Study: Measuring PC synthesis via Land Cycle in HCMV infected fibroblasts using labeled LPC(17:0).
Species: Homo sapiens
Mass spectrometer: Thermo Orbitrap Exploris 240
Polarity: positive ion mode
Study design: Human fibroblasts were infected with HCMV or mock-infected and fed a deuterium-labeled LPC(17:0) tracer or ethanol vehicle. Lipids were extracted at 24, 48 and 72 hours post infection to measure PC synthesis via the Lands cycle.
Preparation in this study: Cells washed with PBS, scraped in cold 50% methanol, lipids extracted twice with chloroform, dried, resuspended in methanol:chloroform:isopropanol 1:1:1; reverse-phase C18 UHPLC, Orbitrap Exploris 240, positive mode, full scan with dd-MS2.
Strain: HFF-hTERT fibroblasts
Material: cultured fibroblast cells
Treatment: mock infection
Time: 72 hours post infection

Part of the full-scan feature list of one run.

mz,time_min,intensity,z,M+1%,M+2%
954.847,12.67,3.4e5,1,67,-
1038.941,12.67,1.5e5,1,65,35
425.174,12.67,1.2e5,-,-,-
713.620,12.67,8.2e4,-,-,-
792.756,12.67,7.8e4,-,-,-
1869.503,12.68,6.3e4,1,117,-
295.190,12.68,4.7e4,-,-,-
746.680,12.69,4.7e5,1,55,16
830.774,12.69,2.8e5,1,61,21
925.761,12.69,2.5e5,1,56,24
944.268,12.69,8.9e4,2,153,-
1872.502,12.69,7.1e4,-,-,-
977.774,12.69,5.6e4,-,-,-
946.879,12.71,5.2e5,1,61,-
1323.265,12.71,4.9e5,1,87,42
740.727,12.71,3.4e5,1,66,-
712.696,12.71,3.2e5,1,45,-
751.636,12.71,1.9e5,1,68,-
1407.359,12.71,1.7e5,1,138,60
1981.839,12.71,1.3e5,-,-,-
726.711,12.71,1.2e5,-,-,-
908.878,12.71,1.1e5,-,-,-
1065.881,12.71,1.0e5,1,89,-
1562.403,12.71,9.9e4,1,80,-
603.535,12.71,5.6e4,-,-,-
399.338,12.71,4.7e4,-,-,-
691.578,12.72,3.2e5,-,-,-
692.582,12.72,2.3e5,-,-,-
810.790,12.72,1.2e5,1,44,-
1350.284,12.73,1.1e5,-,-,-
894.883,12.73,1.1e5,-,-,-
815.745,12.73,6.7e4,-,-,-
866.816,12.75,4.7e5,1,73,19
950.910,12.75,2.6e5,1,84,-
1354.237,12.75,2.1e5,1,113,52
871.771,12.75,9.7e4,-,-,-
429.089,12.75,5.9e4,-,-,-
909.866,12.75,4.9e4,-,-,-
942.847,12.76,1.6e5,-,-,-
1000.925,12.76,1.5e5,1,71,-
752.727,12.76,1.3e5,1,41,-
1375.297,12.76,1.1e5,-,-,-
778.743,12.76,8.0e4,-,-,-
484.275,12.76,5.5e4,-,-,-
420.219,12.76,5.4e4,-,-,-
1014.941,12.78,5.0e5,1,70,27
766.743,12.78,3.1e5,1,55,-
717.594,12.78,3.0e5,1,60,-
738.712,12.78,2.2e5,1,73,-
1380.252,12.78,1.6e5,1,119,55
723.675,12.78,9.3e4,-,-,-
769.607,12.78,5.6e4,-,-,-
482.428,12.78,4.7e4,-,-,-
951.777,12.79,7.6e4,-,-,-
935.802,12.80,2.4e5,1,64,22
836.805,12.80,1.6e5,1,73,-
734.680,12.80,1.5e5,1,61,-
920.899,12.80,1.4e5,1,70,-
841.761,12.80,1.0e5,1,41,-
739.636,12.80,9.0e4,-,-,-
892.831,12.82,4.8e5,1,58,-
818.774,12.82,9.6e4,1,56,-
897.788,12.82,9.5e4,-,-,-
772.696,12.83,3.7e5,1,57,23
976.925,12.83,3.0e5,1,73,25
856.789,12.83,2.9e5,1,67,22
777.651,12.83,2.0e5,1,55,-
793.625,12.83,5.3e4,-,-,-
1346.150,12.86,1.6e5,-,-,-
689.620,12.86,9.7e4,1,71,-
862.821,12.86,9.2e4,1,68,-
768.759,12.86,6.5e4,-,-,-
867.776,12.86,6.2e4,-,-,-
741.679,12.86,5.2e4,-,-,-
946.915,12.87,8.4e4,1,79,-
1944.522,12.89,4.9e4,-,-,-
722.680,12.90,6.1e5,1,58,14
727.636,12.90,5.4e5,1,49,14
806.774,12.90,4.8e5,1,59,22
918.847,12.90,2.3e5,1,76,-
1002.942,12.90,1.1e5,1,69,-
743.610,12.90,1.0e5,1,55,-
764.728,12.90,6.0e4,-,-,-
923.803,12.90,5.5e4,1,55,-
980.277,12.90,5.3e4,2,164,-
792.758,12.91,8.1e4,1,64,-
950.910,12.94,4.8e5,1,63,20
1429.240,12.94,9.2e4,-,-,-
1431.252,12.94,7.3e4,-,-,-
1350.102,12.94,6.2e4,1,61,-
998.910,12.94,5.6e4,-,-,-
512.264,12.94,5.4e4,-,-,-
956.863,12.95,5.7e5,1,67,-
922.878,12.95,2.8e5,1,64,23
1040.957,12.95,2.5e5,1,75,33
936.895,12.95,1.7e5,1,53,-
901.761,12.95,1.6e5,1,70,-
1347.160,12.95,1.4e5,-,-,-
961.818,12.95,1.1e5,1,71,27
798.711,12.95,8.3e4,1,68,-
1026.941,12.95,5.8e4,1,80,-
882.806,12.95,4.8e4,-,-,-
878.728,12.97,4.8e4,-,-,-
1345.147,12.98,1.7e5,-,-,-
1430.244,12.98,5.6e4,-,-,-
715.636,13.00,1.4e5,1,52,-
794.774,13.00,9.2e4,1,71,-
668.582,13.00,4.7e4,-,-,-
710.680,13.01,1.0e5,1,63,-
911.802,13.02,5.6e5,1,69,19
976.926,13.02,2.9e5,1,66,28
948.895,13.02,2.0e5,1,80,-
927.776,13.02,1.5e5,1,47,-
1348.165,13.02,1.1e5,1,53,-
369.352,13.04,4.5e5,1,28,-
769.625,13.04,1.9e5,1,51,-
818.774,13.04,1.9e5,1,78,-
790.743,13.04,1.7e5,1,67,-
804.758,13.04,5.4e4,-,-,-
1432.258,13.04,5.0e4,-,-,-
443.185,13.05,5.0e4,-,-,-
1017.286,13.06,6.7e4,2,129,-
1066.973,13.06,6.4e4,-,-,-
513.843,13.06,5.2e4,-,-,-
736.696,13.09,6.2e4,-,-,-
1002.941,13.10,1.2e5,1,76,-
974.910,13.10,9.9e4,-,-,-
953.792,13.10,6.5e4,-,-,-
1016.957,13.12,5.6e5,1,77,29
937.818,13.12,2.4e5,1,67,24
979.851,13.12,5.0e4,-,-,-
979.944,13.12,4.9e4,-,-,-
894.847,13.13,1.3e5,-,-,-
922.915,13.13,1.0e5,1,65,-
970.879,13.13,9.3e4,-,-,-
1052.936,13.13,7.5e4,1,68,-
968.842,13.15,1.2e5,1,91,-
838.821,13.15,1.0e5,1,64,-
774.711,13.16,3.9e5,1,60,18
858.805,13.16,2.9e5,1,66,19
779.667,13.16,1.9e5,1,72,-
848.878,13.16,6.5e4,-,-,-
795.641,13.16,6.1e4,-,-,-
782.774,13.17,2.0e5,1,67,-
895.851,13.17,7.0e4,-,-,-
747.758,13.17,6.4e4,-,-,-
1028.957,13.17,5.4e4,-,-,-
447.156,13.17,5.4e4,-,-,-
1008.894,13.17,4.7e4,1,99,-
958.879,13.19,4.7e5,1,67,-
703.636,13.19,3.7e5,1,50,-
1042.973,13.19,2.0e5,1,68,31
1373.178,13.19,1.7e5,-,-,-
698.680,13.19,9.1e4,-,-,-
1458.275,13.19,6.0e4,-,-,-
940.831,13.19,5.5e4,-,-,-
1004.955,13.19,5.4e4,-,-,-
994.857,13.20,3.1e5,1,74,27
1078.952,13.20,1.2e5,1,103,-
920.863,13.20,1.0e5,-,-,-
864.837,13.20,7.7e4,1,63,-
963.834,13.21,9.1e4,1,66,-
948.931,13.21,6.8e4,1,67,-
999.812,13.21,6.5e4,-,-,-
979.923,13.21,5.8e4,-,-,-
978.920,13.21,5.1e4,-,-,-
1371.162,13.21,5.0e4,-,-,-
894.826,13.23,1.3e5,1,73,-
766.743,13.23,8.2e4,-,-,-
745.625,13.24,1.5e5,1,64,-
1054.796,13.24,1.3e5,2,90,-
794.774,13.24,1.2e5,1,64,-
767.667,13.24,5.5e4,-,-,-
1374.182,13.26,1.6e5,-,-,-
762.711,13.26,8.9e4,-,-,-
944.842,13.26,7.2e4,1,63,-
800.727,13.26,6.7e4,-,-,-
1378.134,13.26,5.7e4,-,-,-
1457.271,13.27,5.9e4,-,-,-
1459.283,13.27,5.6e4,-,-,-
1380.146,13.28,5.1e4,-,-,-
925.797,13.28,5.0e4,-,-,-
1004.935,13.30,9.9e4,1,71,-
1054.951,13.30,8.8e4,1,91,-
970.857,13.31,1.8e5,1,72,26
920.841,13.31,1.5e5,1,79,25
1069.992,13.32,8.1e4,1,33,-
989.850,13.32,5.0e4,-,-,-
750.711,13.34,5.1e5,1,57,15
834.805,13.34,4.2e5,1,73,23
913.818,13.34,4.0e5,1,64,18
1375.191,13.34,1.5e5,-,-,-
820.790,13.34,8.9e4,1,52,-
929.792,13.34,8.1e4,1,78,-
1068.989,13.34,7.4e4,-,-,-
1080.968,13.34,6.9e4,1,77,-
792.758,13.34,6.9e4,1,53,-
965.929,13.34,6.4e4,-,-,-
1379.137,13.34,5.8e4,-,-,-
755.667,13.35,3.7e5,1,62,17
978.941,13.35,2.3e5,1,66,-
950.910,13.35,1.3e5,1,70,-
996.873,13.35,1.2e5,1,78,-
771.641,13.35,6.3e4,-,-,-
772.644,13.35,5.5e4,-,-,-
1376.197,13.38,1.1e5,1,55,-
826.743,13.38,6.5e4,-,-,-
946.858,13.39,8.2e4,1,72,-
934.878,13.41,5.4e5,1,70,22
1018.972,13.41,2.9e5,1,70,27
1092.306,13.41,1.1e5,2,116,-
939.834,13.41,1.1e5,1,72,36
1010.910,13.41,6.6e4,1,53,-
1004.956,13.41,6.1e4,1,71,-
788.616,13.42,4.1e5,-,-,-
786.600,13.42,3.8e5,-,-,-
732.553,13.42,1.5e5,-,-,-
1030.952,13.42,5.1e4,1,75,-
738.712,13.45,8.7e4,-,-,-
969.866,13.45,4.8e4,-,-,-
369.352,13.46,2.6e5,1,35,-
743.667,13.46,1.2e5,1,53,-
822.805,13.46,8.3e4,1,62,-
797.656,13.48,1.8e5,1,47,-
846.805,13.48,1.7e5,1,57,-
818.774,13.48,1.2e5,1,62,-
803.738,13.48,1.0e5,1,65,-
594.360,13.48,4.9e4,-,-,-
1044.988,13.49,3.8e5,1,75,33
965.850,13.49,1.5e5,1,70,30
1485.302,13.49,7.1e4,-,-,-
1030.973,13.49,7.1e4,1,71,-
1002.941,13.49,6.6e4,-,-,-
685.435,13.49,6.0e4,-,-,-
832.790,13.49,4.9e4,-,-,-
741.679,13.50,4.7e4,-,-,-
1071.004,13.54,1.2e5,1,74,37
991.865,13.54,5.4e4,1,90,-
896.841,13.56,1.9e5,1,50,-
980.936,13.56,8.4e4,1,78,-
1128.815,13.56,8.0e4,2,154,-
876.909,13.57,1.0e5,1,66,-
775.789,13.57,8.9e4,-,-,-
972.873,13.58,8.6e4,1,80,-
1056.967,13.58,6.5e4,1,64,-
802.742,13.58,6.4e4,-,-,-
886.836,13.58,4.7e4,-,-,-
1406.164,13.60,4.7e4,-,-,-
623.576,13.61,7.0e4,-,-,-
922.857,13.63,6.2e5,1,79,23
1006.951,13.63,3.6e5,1,71,27
731.667,13.63,2.1e5,1,46,-
927.812,13.63,2.0e5,1,76,-
992.935,13.63,6.4e4,-,-,-
964.904,13.63,5.0e4,-,-,-
1401.209,13.64,1.4e5,1,89,-
810.806,13.64,1.3e5,-,-,-
975.913,13.64,6.1e4,-,-,-
1487.314,13.64,5.8e4,1,63,-
999.892,13.64,5.2e4,-,-,-
794.774,13.67,2.8e5,1,60,-
1492.377,13.67,1.5e5,1,133,50
649.592,13.67,8.0e4,1,49,-
1012.924,13.67,6.3e4,-,-,-
948.873,13.68,6.1e5,1,75,25
822.805,13.68,3.8e5,1,71,20
1032.967,13.68,3.7e5,1,70,35
773.656,13.68,3.3e5,1,60,18
953.828,13.68,1.7e5,1,51,-
808.790,13.68,1.3e5,1,45,-
780.746,13.68,1.2e5,-,-,-
834.805,13.68,1.2e5,1,65,-
974.910,13.68,8.3e4,-,-,-
1147.959,13.68,7.3e4,-,-,-
998.889,13.68,6.7e4,-,-,-
825.670,13.68,6.1e4,-,-,-
1018.952,13.68,6.0e4,1,70,-
631.482,13.68,4.8e4,-,-,-
1165.824,13.71,6.7e4,2,153,-
936.894,13.74,1.7e5,1,79,-
1020.988,13.74,1.1e5,1,64,-
882.759,13.74,5.3e4,-,-,-
778.743,13.76,4.9e5,1,53,-
862.836,13.76,3.7e5,1,60,19
783.698,13.76,3.2e5,1,65,15
799.672,13.76,6.5e4,1,73,-
848.821,13.76,6.4e4,1,71,-
820.790,13.76,5.2e4,1,64,-
760.585,13.78,2.4e5,1,48,-
786.600,13.78,1.5e5,-,-,-
967.866,13.78,7.9e4,-,-,-
1058.983,13.78,4.8e4,-,-,-
962.910,13.79,3.6e5,1,72,24
1047.004,13.79,2.4e5,1,73,25
974.889,13.79,8.0e4,1,89,-
1032.988,13.79,5.4e4,-,-,-
854.773,13.80,7.5e4,-,-,-
499.436,13.85,5.0e4,-,-,-
988.926,13.86,3.6e5,1,76,30
1073.020,13.86,2.2e5,1,90,35
993.881,13.86,1.0e5,1,67,-
1429.240,13.87,1.0e5,1,110,-
904.831,13.87,9.6e4,-,-,-
878.817,13.87,8.2e4,-,-,-
1202.835,13.87,8.0e4,2,120,-
1432.258,13.87,5.3e4,-,-,-
1059.004,13.87,5.2e4,-,-,-
1513.334,13.87,5.1e4,-,-,-
850.836,13.89,1.9e5,1,62,29
771.698,13.89,1.7e5,1,62,-
766.743,13.89,1.7e5,1,54,-
759.698,13.89,4.7e4,-,-,-
1099.036,13.90,7.7e4,1,51,-
804.758,13.90,7.1e4,-,-,-
1000.904,13.90,6.5e4,1,74,-
836.821,13.90,5.1e4,-,-,-
1014.941,13.91,1.2e5,1,80,-
1431.253,13.94,9.3e4,-,-,-
904.940,13.95,2.2e5,1,65,-
820.847,13.95,8.5e4,1,62,-
1008.967,13.95,6.7e4,1,89,-
1004.993,13.95,5.2e4,-,-,-
920.899,13.95,5.1e4,-,-,-
803.820,13.97,1.5e5,1,59,-
924.872,13.97,1.5e5,1,59,-
825.802,13.97,8.7e4,1,59,-
489.415,13.97,8.0e4,-,-,-
929.828,13.97,6.5e4,-,-,-
955.845,14.00,5.9e4,-,-,-
1239.844,14.00,4.9e4,2,207,-
950.889,14.01,2.7e5,1,64,25
1034.983,14.01,1.2e5,1,98,32
759.698,14.06,5.0e5,1,65,15
838.836,14.06,4.7e5,1,56,21
754.743,14.06,3.0e5,1,60,-
976.904,14.06,8.0e4,1,77,-
775.672,14.06,6.9e4,-,-,-
836.820,14.09,6.9e4,1,68,-
850.836,14.11,2.3e5,1,71,-
801.688,14.11,2.1e5,1,77,-
822.805,14.11,1.7e5,1,59,-
807.769,14.11,9.2e4,-,-,-
1049.019,14.11,5.8e4,1,87,-
1277.853,14.12,1.3e5,2,97,-
964.926,14.12,1.2e5,1,81,-
546.360,14.12,7.3e4,-,-,-
990.941,14.15,1.8e5,1,68,28
1075.036,14.15,1.0e5,1,86,-
517.447,14.19,1.1e5,-,-,-
890.867,14.19,4.7e4,-,-,-
904.831,14.20,8.2e4,-,-,-
1016.957,14.22,1.2e5,1,66,-
1457.272,14.22,8.3e4,1,71,91
1101.051,14.22,7.3e4,1,73,-
968.863,14.22,5.1e4,1,61,-
979.850,14.22,4.8e4,-,-,-
1313.863,14.26,5.5e4,2,204,-
1460.290,14.27,5.4e4,-,-,-
794.774,14.28,5.1e4,-,-,-
799.729,14.28,4.8e4,-,-,-
878.867,14.30,5.0e4,1,73,-
932.972,14.34,1.3e5,1,89,-
831.852,14.34,8.6e4,1,84,-
853.833,14.34,8.3e4,-,-,-
848.878,14.34,8.3e4,1,70,-
1351.372,14.37,1.3e5,2,83,-
231.006,14.38,5.2e4,-,-,-
1281.052,14.45,2.8e5,1,85,42
1365.146,14.46,8.7e4,1,107,50
1286.008,14.46,7.1e4,1,122,-
787.729,14.48,2.9e5,1,54,17
866.867,14.48,2.8e5,1,67,19
369.351,14.49,2.8e5,1,27,-
782.774,14.49,1.8e5,1,69,-
1388.382,14.49,1.1e5,2,113,-
808.790,14.52,9.5e4,-,-,-
892.883,14.52,8.5e4,1,62,-
813.745,14.52,6.5e4,-,-,-
878.817,14.53,8.5e4,-,-,-
762.216,14.53,4.9e4,3,84,-
209.117,14.56,5.9e5,-,-,-
962.909,14.57,7.0e4,-,-,-
1485.302,14.57,5.0e4,1,106,-
1425.390,14.60,1.2e5,2,93,-
1428.390,14.60,5.4e4,-,-,-
1264.190,14.70,7.1e4,1,74,-
961.003,14.70,5.9e4,-,-,-
1462.401,14.72,9.0e4,2,100,-
593.466,14.74,5.3e4,-,-,-
1006.951,14.74,4.7e4,-,-,-
1032.967,14.76,5.3e4,1,84,-
904.831,14.79,8.1e4,-,-,-
681.483,14.79,5.5e4,-,-,-
1499.410,14.79,5.1e4,-,-,-
1500.410,14.81,1.2e5,1,69,-
1500.909,14.81,1.0e5,1,100,50
1536.919,14.90,8.7e4,1,115,83
1537.419,14.90,6.7e4,2,148,-
904.831,14.98,7.6e4,-,-,-
1576.427,15.00,6.1e4,-,-,-
